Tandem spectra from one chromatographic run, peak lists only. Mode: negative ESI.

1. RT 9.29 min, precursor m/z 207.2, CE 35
m/z	intensidade
102.4	80
116.2	128
118.2	233
130.2	64
138.4	112
140.2	60
142.4	144
146.3	160
158.3	192
162.4	999
163.1	104
166.4	529
166.9	136
178.4	337
179.0	56
186.3	638
186.9	265
188.5	116
207.3	309

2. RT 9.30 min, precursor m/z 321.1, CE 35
m/z	intensidade
146.5	106
186.5	119
188.4	96
192.5	141
196.2	244
204.5	132
216.3	225
232.4	283
236.6	138
240.3	212
244.2	71
254.3	148
256.4	154
260.4	344
272.4	196
274.4	225
276.6	77
280.3	299
300.5	999
302.3	170

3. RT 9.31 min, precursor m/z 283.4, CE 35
m/z	intensidade
282.6	999
283.7	56

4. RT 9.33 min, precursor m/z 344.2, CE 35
m/z	intensidade
152.4	148
171.5	49
189.7	74
194.2	148
199.5	283
203.6	86
208.2	99
215.4	74
217.1	86
239.4	37
240.1	197
252.6	74
261.6	62
283.1	382
297.2	148
297.7	136
301.4	74
303.5	505
323.5	999
325.4	296
344.3	49

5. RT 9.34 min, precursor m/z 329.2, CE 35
m/z	intensidade
282.7	999
287.9	38

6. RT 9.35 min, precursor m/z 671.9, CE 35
m/z	intensidade
171.7	244
213.5	577
332.4	821
333.6	222
334.4	222
334.7	400
361.2	621
371.3	266
373.2	377
379.6	222
381.4	755
417.4	266
423.4	311
426.3	266
437.4	511
447.5	377
459.6	266
463.7	355
464.7	333
481.6	333
487.5	422
507.4	843
511.5	266
571.5	422
591.6	488
631.5	621
651.6	311
671.7	999

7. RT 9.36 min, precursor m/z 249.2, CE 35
m/z	intensidade
112.2	121
120.2	192
164.4	242
176.3	202
180.8	151
184.2	131
188.3	454
200.6	182
204.4	525
208.4	666
220.4	222
228.4	999
249.5	293

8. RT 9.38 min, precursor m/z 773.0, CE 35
m/z	intensidade
319.3	193
342.2	134
372.4	134
376.5	237
388.3	223
410.4	326
420.4	223
436.5	208
444.3	277
462.4	198
474.6	153
482.4	228
517.6	198
528.6	252
540.5	158
548.5	297
568.5	242
588.6	173
608.6	153
632.7	143
652.8	287
672.6	173
692.6	198
712.6	366
732.7	178
752.7	351
754.7	134
772.7	999

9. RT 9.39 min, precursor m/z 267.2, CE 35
m/z	intensidade
134.3	244
142.6	70
154.3	116
162.5	139
164.3	197
178.3	523
182.4	557
198.2	523
206.2	221
208.7	163
216.4	174
218.1	81
218.6	46
222.7	627
226.3	999
246.4	871

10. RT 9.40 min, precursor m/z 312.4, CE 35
m/z	intensidade
135.9	76
138.2	119
160.1	32
180.1	49
188.3	54
196.2	22
228.1	65
232.2	65
247.8	43
252.3	130
263.3	65
271.3	167
272.5	135
292.5	146
312.5	999

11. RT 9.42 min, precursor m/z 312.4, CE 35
m/z	intensidade
138.2	235
164.4	255
188.6	137
208.4	176
252.2	65
263.7	144
268.1	65
272.3	111
291.3	196
292.5	999

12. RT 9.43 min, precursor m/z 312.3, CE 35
m/z	intensidade
247.5	636
263.9	545
265.6	999
292.1	772

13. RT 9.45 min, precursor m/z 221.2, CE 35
m/z	intensidade
112.2	98
116.4	80
132.7	134
136.4	80
142.0	80
146.5	143
150.6	107
154.3	999
156.3	901
160.5	89
164.3	143
172.2	339
174.3	169
175.2	54
175.9	36
176.5	544
180.5	535
192.5	348
200.3	508

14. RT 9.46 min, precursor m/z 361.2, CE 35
m/z	intensidade
162.2	36
163.1	31
170.6	72
172.7	103
176.7	72
192.4	72
220.3	118
234.6	134
247.6	170
251.9	41
254.4	57
256.4	113
260.3	144
276.5	155
280.6	98
292.3	82
294.3	129
296.3	51
300.4	953
312.5	118
314.5	211
315.4	62
316.6	118
317.2	206
320.4	716
340.4	999
342.5	227

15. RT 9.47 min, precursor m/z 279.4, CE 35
m/z	intensidade
112.1	86
146.3	57
150.3	72
152.4	137
154.5	158
156.4	101
172.2	172
174.5	216
190.3	57
194.2	683
198.4	144
199.2	101
212.3	158
214.0	294
218.3	402
231.1	57
232.4	223
233.2	596
234.4	65
238.2	381
239.4	316
250.5	86
258.3	503
259.3	187
260.1	43
260.7	194
261.5	72
279.3	999

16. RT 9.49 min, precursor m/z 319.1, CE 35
m/z	intensidade
144.1	33
145.3	38
168.2	50
182.3	38
186.8	48
190.0	38
194.3	197
202.2	78
204.5	131
212.4	45
214.3	262
216.7	52
232.3	74
234.5	204
238.4	221
239.1	48
250.5	36
252.2	116
254.3	193
258.5	247
260.2	38
261.8	36
272.8	62
274.7	69
278.5	373
298.3	999
299.2	71
300.3	64

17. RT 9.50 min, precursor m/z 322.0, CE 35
m/z	intensidade
110.2	96
135.4	55
141.0	34
147.5	164
155.1	103
171.3	55
181.1	41
187.4	55
195.4	103
203.5	68
217.3	144
237.2	123
241.4	137
257.5	62
261.4	287
263.5	68
273.4	212
275.3	191
277.2	171
281.4	438
301.4	999
303.3	431

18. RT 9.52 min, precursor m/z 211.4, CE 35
m/z	intensidade
116.4	62
122.5	148
136.3	999
140.4	37
142.4	37
143.5	111
150.1	99
155.4	382
162.4	136
166.3	641
170.4	99
170.9	345
172.8	74
182.4	136
190.4	481
191.2	86
192.4	111
211.5	357

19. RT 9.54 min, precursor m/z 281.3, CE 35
m/z	intensidade
128.2	30
134.5	72
166.2	42
168.6	48
170.4	181
174.6	126
192.4	144
194.5	36
196.4	205
200.2	162
216.3	66
218.8	30
220.3	217
221.2	187
232.4	307
236.5	181
240.3	409
241.9	42
260.4	999
261.5	144

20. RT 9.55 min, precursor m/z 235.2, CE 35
m/z	intensidade
108.4	400
130.0	228
130.4	114
152.9	257
166.1	514
168.2	200
170.6	228
190.5	314
194.3	428
194.8	114
206.7	657
214.3	828
216.2	999

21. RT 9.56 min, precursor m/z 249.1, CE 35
m/z	intensidade
122.4	163
130.4	143
160.6	877
182.3	428
183.2	163
204.6	184
208.5	530
220.5	204
228.5	999

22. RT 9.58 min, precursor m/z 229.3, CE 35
m/z	intensidade
112.0	116
116.2	215
122.2	91
138.4	99
140.4	371
142.5	380
160.5	305
164.4	107
165.2	239
166.4	313
167.1	91
180.3	570
180.8	99
184.4	883
188.3	578
208.3	999
210.4	272
213.5	107
229.3	437

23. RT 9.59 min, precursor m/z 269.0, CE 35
m/z	intensidade
116.4	190
160.1	36
162.8	143
164.2	327
180.4	107
182.5	386
184.1	137
186.3	71
188.4	173
200.7	149
204.5	77
205.6	59
208.3	595
220.4	137
224.6	119
228.3	517
240.4	107
248.4	999
269.3	268

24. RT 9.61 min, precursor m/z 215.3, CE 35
m/z	intensidade
154.3	488
155.3	477
156.4	999
156.8	443
157.8	227
196.1	114
215.5	148

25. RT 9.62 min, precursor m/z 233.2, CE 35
m/z	intensidade
144.2	43
186.4	216
188.4	74
192.4	197
196.7	49
212.6	68
214.2	999

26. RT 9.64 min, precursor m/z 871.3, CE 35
m/z	intensidade
300.7	527
306.3	618
308.4	708
332.2	799
336.3	672
342.5	708
348.5	563
360.5	581
362.4	490
364.3	527
398.0	490
430.4	581
436.4	781
460.7	509
518.5	708
556.5	618
564.7	999
568.4	490
579.1	708
582.8	708
598.6	690
606.7	763
618.7	599
626.7	509
690.7	763
706.7	581
750.8	618
871.0	818

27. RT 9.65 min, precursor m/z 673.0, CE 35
m/z	intensidade
302.4	127
304.4	145
349.4	109
372.6	254
374.7	318
376.5	109
380.5	164
382.2	164
400.6	327
408.5	218
410.5	300
412.3	145
418.4	100
428.5	254
450.1	191
466.4	318
468.4	245
476.3	109
486.4	145
508.6	191
544.3	109
564.7	173
572.6	145
590.5	145
612.5	127
652.4	182
654.7	400
672.6	999

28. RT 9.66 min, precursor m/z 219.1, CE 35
m/z	intensidade
154.2	80
156.5	160
157.2	33
171.4	172
172.4	999
198.5	107

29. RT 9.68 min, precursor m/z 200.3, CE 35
m/z	intensidade
155.3	999
156.3	276
200.5	348

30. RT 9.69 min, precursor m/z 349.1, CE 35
m/z	intensidade
134.1	43
150.2	68
174.2	56
180.8	38
184.4	93
200.4	96
202.3	111
204.4	109
216.2	86
220.1	35
224.4	161
226.2	53
227.1	30
244.4	235
246.4	124
248.4	91
264.5	129
268.4	98
288.4	262
290.4	35
300.3	109
301.9	58
302.5	156
304.5	96
308.5	684
328.4	999
329.3	66
330.5	124

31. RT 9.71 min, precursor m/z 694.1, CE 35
m/z	intensidade
322.5	152
334.3	258
375.5	281
376.3	247
398.5	168
400.3	236
401.4	292
425.3	213
429.5	196
436.5	163
445.8	157
449.4	253
469.4	415
473.4	152
493.5	270
505.5	180
509.5	303
519.5	219
529.4	270
545.0	157
553.6	208
593.7	185
601.6	202
613.5	281
633.7	382
653.6	163
673.6	915
693.7	999

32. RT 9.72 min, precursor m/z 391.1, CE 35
m/z	intensidade
155.3	79
171.4	999
172.4	57
254.7	35
286.3	72
298.3	33
330.4	66
350.3	30
370.4	67

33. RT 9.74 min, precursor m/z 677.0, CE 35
m/z	intensidade
304.5	307
318.3	282
342.5	691
350.5	384
358.4	307
374.3	307
390.3	307
398.6	307
420.4	615
422.5	461
428.5	358
432.4	641
452.5	410
470.5	307
472.6	512
476.6	615
512.4	512
516.6	563
518.6	358
536.6	282
550.6	410
556.4	410
572.7	333
576.5	384
596.5	307
616.6	358
636.6	615
656.6	999

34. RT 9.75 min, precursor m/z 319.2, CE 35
m/z	intensidade
148.0	47
154.5	163
158.3	51
166.5	61
192.2	121
194.1	173
194.6	42
204.4	168
210.6	37
214.4	705
220.1	51
230.6	378
232.4	89
234.4	247
238.4	56
252.5	107
254.4	79
258.5	196
278.3	500
290.3	37
298.4	999
299.3	79
300.0	84
319.3	271

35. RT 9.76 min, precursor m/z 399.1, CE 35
m/z	intensidade
134.2	85
160.6	89
194.4	107
228.4	81
246.3	130
251.3	89
254.4	237
255.3	89
272.1	74
274.4	130
276.2	78
278.3	141
298.3	241
310.4	167
312.4	107
314.4	281
316.6	155
318.4	740
319.7	141
320.6	92
328.5	107
330.5	359
334.3	163
338.4	999
358.4	807
360.2	118
378.4	884
380.3	111

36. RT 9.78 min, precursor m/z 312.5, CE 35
m/z	intensidade
116.4	27
119.9	15
132.4	29
138.2	36
148.6	29
180.4	92
188.5	87
196.1	12
206.7	83
208.3	89
220.2	49
222.5	38
223.8	28
228.3	80
232.4	46
244.3	98
247.2	22
248.4	102
252.5	55
264.2	24
266.2	39
272.3	317
276.2	33
284.2	36
292.4	253
294.3	24
312.4	999

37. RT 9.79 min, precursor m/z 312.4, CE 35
m/z	intensidade
138.1	58
164.4	29
206.1	19
208.4	73
222.4	65
244.3	36
252.4	58
263.7	78
272.2	182
292.5	61
312.4	999

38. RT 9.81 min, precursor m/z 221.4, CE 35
m/z	intensidade
116.2	58
134.4	76
136.4	93
154.4	453
156.3	151
160.3	93
161.1	163
172.5	197
173.1	17
174.0	81
174.6	87
176.3	285
177.2	105
180.6	296
181.6	99
192.3	76
200.2	41
200.6	139
202.6	58
221.5	999

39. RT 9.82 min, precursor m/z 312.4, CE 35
m/z	intensidade
138.3	999
206.9	725
208.6	274
210.3	258
228.3	580
242.8	129
244.3	226
263.4	242
292.4	661
294.2	322

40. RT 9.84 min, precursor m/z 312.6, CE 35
m/z	intensidade
132.3	72
140.2	25
160.4	63
178.3	63
188.3	126
192.2	22
204.3	75
206.5	122
208.4	88
210.8	39
216.4	165
217.3	18
224.3	56
230.0	18
232.5	57
242.7	18
244.4	143
246.2	22
252.7	126
263.7	176
264.7	52
266.8	20
268.3	25
269.2	22
272.4	343
276.0	38
292.4	147
312.5	999

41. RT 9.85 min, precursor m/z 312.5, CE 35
m/z	intensidade
116.2	155
138.0	218
145.3	70
178.4	246
184.4	239
188.2	120
204.3	127
208.0	42
208.5	56
208.9	106
228.4	113
230.1	70
232.3	380
240.5	56
244.5	260
246.2	28
252.4	232
263.6	450
272.4	450
276.1	127
292.5	91
312.4	999

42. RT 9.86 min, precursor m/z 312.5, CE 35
m/z	intensidade
116.0	94
168.6	212
180.6	247
188.2	306
216.3	165
228.2	329
252.5	400
264.5	458
272.4	235
292.4	999
294.2	165

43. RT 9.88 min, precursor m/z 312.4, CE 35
m/z	intensidade
138.3	434
139.1	222
228.1	182
244.5	515
263.9	999
275.2	242
291.3	202
292.5	989

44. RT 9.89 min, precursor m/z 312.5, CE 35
m/z	intensidade
138.3	36
160.3	66
168.4	123
180.2	33
184.4	81
204.5	69
208.3	42
208.8	18
216.4	69
226.3	30
228.3	48
230.5	36
232.2	15
244.4	153
246.2	36
248.5	54
252.2	195
254.5	36
263.5	48
272.2	201
276.2	24
292.3	342
312.5	999

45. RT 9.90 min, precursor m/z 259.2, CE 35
m/z	intensidade
132.0	63
144.3	209
146.3	171
154.4	999
156.1	164
160.4	51
174.3	303
175.1	215
178.6	202
192.3	310
194.4	588
195.3	70
196.2	152
198.3	531
199.7	63
210.3	126
214.3	133
218.4	259
229.9	70
238.4	816
240.3	133
241.9	57

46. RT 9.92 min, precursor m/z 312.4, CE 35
m/z	intensidade
138.4	91
160.8	20
164.2	14
168.3	20
177.5	35
183.2	37
184.1	15
186.4	20
194.2	44
196.5	24
197.5	30
208.3	100
211.3	22
215.1	25
216.2	10
228.3	71
228.7	22
232.3	52
244.5	81
248.5	25
252.3	128
263.6	24
267.5	27
271.3	46
272.3	164
276.3	41
292.4	259
312.4	999

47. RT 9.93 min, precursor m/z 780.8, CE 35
m/z	intensidade
298.4	397
352.4	386
360.6	340
366.5	216
390.6	465
408.4	307
416.4	216
422.6	340
450.4	284
464.5	204
466.4	318
481.7	204
486.8	363
532.6	261
534.5	193
536.6	284
548.6	193
552.7	375
556.6	216
584.5	272
616.5	295
636.5	284
660.7	204
680.8	272
700.8	284
740.8	261
760.7	272
780.8	999

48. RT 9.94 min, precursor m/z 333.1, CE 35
m/z	intensidade
166.6	77
188.4	176
192.1	70
198.0	42
200.4	99
202.7	127
208.1	169
208.6	91
226.2	91
228.4	260
230.5	162
232.4	106
244.5	77
246.2	176
248.5	197
251.9	42
252.4	120
262.2	106
266.3	113
268.2	42
272.4	415
284.1	56
292.4	373
304.5	260
312.4	999
313.8	176

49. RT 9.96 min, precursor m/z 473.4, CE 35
m/z	intensidade
238.4	218
304.4	416
308.4	302
312.3	239
324.4	260
326.3	135
328.5	999
329.7	114
344.4	229
348.6	489
352.4	146
365.0	94
366.1	166
372.4	125
388.5	187
392.4	333
409.0	156
412.5	271
413.4	271
432.3	104
452.6	416
454.7	572

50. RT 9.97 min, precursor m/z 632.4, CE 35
m/z	intensidade
304.3	267
306.5	211
318.6	295
334.6	619
350.4	535
354.5	520
360.7	211
363.5	225
364.6	352
373.7	253
375.7	253
408.3	225
422.5	211
428.4	999
464.5	211
468.5	591
486.5	310
488.4	422
511.4	563
528.6	239
546.4	310
548.6	253
551.8	436
552.5	380
572.6	408
592.6	577
611.6	253
632.6	661

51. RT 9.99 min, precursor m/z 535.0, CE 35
m/z	intensidade
302.4	355
304.4	259
310.5	336
313.2	250
320.5	538
322.5	327
326.5	298
328.5	519
330.5	673
346.5	586
350.4	452
350.9	279
356.4	346
358.4	298
364.6	288
366.5	442
368.5	682
370.5	355
386.3	471
388.3	365
390.5	989
394.4	365
410.4	567
436.5	269
454.5	999
474.6	452
494.4	557
514.5	836

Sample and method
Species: Mus musculus
Mass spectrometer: ABI Sciex 5500 QTrap
Run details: genotype: wild type; time: embryonic day 18.5; material: embryonic eye lens; method: EMS with IDA, negative mode, C18; sample source: Eye lens tissue
Dataset: Deficiency in glutathione peroxidase 4 (GPX4) results in abnormal lens development and newborn cataract
